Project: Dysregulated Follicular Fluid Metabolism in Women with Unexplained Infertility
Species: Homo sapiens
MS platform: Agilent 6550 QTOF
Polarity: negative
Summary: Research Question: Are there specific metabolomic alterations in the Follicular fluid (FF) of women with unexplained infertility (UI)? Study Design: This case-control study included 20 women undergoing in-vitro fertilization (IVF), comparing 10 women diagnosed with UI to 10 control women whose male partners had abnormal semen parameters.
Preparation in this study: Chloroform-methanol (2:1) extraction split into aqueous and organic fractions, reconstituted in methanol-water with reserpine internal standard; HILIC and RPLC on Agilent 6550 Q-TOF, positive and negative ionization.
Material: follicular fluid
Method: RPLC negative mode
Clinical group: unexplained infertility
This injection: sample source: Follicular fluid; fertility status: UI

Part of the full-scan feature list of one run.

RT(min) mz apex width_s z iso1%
16.93 154.894 9.4e3 47 - -
16.93 540.319 2.6e3 18 1 26
16.97 530.293 3.2e4 17 1 26
16.97 480.301 1.7e4 18 1 27
16.97 554.293 6.1e3 18 1 30
16.97 556.299 4.3e3 17 1 31
16.97 504.298 2.9e3 19 1 29
16.97 578.291 2.7e3 18 1 33
17.21 132.865 2.6e3 40 - -
17.32 134.863 2.8e3 47 - -
17.45 150.883 8.7e3 17 - -
17.45 154.888 4.2e3 9 - -
17.47 152.879 7.4e3 16 - -
17.52 134.913 2.7e3 31 - -
17.53 142.945 3.1e3 32 - -
17.62 132.917 4.2e3 32 - -
17.62 174.917 3.3e3 40 - -
17.63 156.950 4.8e3 48 - -
17.67 192.926 3.5e3 39 - -
19.78 116.925 2.9e3 215 - -
